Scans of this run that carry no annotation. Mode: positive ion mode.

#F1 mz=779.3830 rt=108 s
TALL, above 20% of base peak | 280.1503	308.1460
MEDIUM, 5-20% | 226.1205	281.1530
SHORT, below 5% | 115.0929	167.0645	195.0572	198.1293	213.0717	309.1474

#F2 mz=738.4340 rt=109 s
TALL, above 20% of base peak | 115.0915	136.0789	169.1389	181.1008	198.1304	226.1232	246.1285	247.1104	260.1453	389.1864

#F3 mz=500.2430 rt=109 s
TALL, above 20% of base peak | 322.1412	352.1862	500.2434
MEDIUM, 5-20% | 103.0562	321.1270	323.1402	324.1491	336.1555	337.1613	353.1911

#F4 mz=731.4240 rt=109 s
TALL, above 20% of base peak | 70.0667	86.0997	102.0580	115.0895	136.0782	156.0386	226.1282	247.1096	249.1585
MEDIUM, 5-20% | 84.0497

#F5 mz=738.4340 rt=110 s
TALL, above 20% of base peak | 70.0694	84.0483	102.0570	115.0910	136.0811	226.1238	249.1678	389.1882
MEDIUM, 5-20% | 246.1314	261.1540

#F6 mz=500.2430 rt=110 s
TALL, above 20% of base peak | 322.1384	336.1586	350.1511	352.1866	500.2401
MEDIUM, 5-20% | 79.0566	103.0590	136.0831	307.1327	335.1555

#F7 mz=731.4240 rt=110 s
TALL, above 20% of base peak | 70.0663	84.0466	86.0984	115.0909	136.0787	137.0824	141.1085	226.1198	446.1202	659.4248

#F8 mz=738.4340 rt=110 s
TALL, above 20% of base peak | 115.0907	136.0773	226.1235	247.1131	249.1675	250.1667	389.1884	500.3817	620.2885	646.4275

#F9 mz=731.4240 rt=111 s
TALL, above 20% of base peak | 70.0682	84.0507	86.0997	102.0585	115.0878	136.0794	226.1248	389.1940	717.3622
MEDIUM, 5-20% | 560.2733

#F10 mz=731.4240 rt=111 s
TALL, above 20% of base peak | 70.0694	84.0488	102.0576	115.0894	136.0804	192.1129	226.1260	247.1107	386.0638	602.2888

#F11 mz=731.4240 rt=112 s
TALL, above 20% of base peak | 102.0586	115.0893	136.0796	203.1035	226.1240	231.1000
MEDIUM, 5-20% | 84.0509	86.1027	249.1660	284.1193

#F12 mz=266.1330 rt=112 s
TALL, above 20% of base peak | 136.0645	140.0528	167.0654
MEDIUM, 5-20% | 168.0668	185.0751
SHORT, below 5% | 119.0397	120.0805	133.9115	137.0714	141.0511
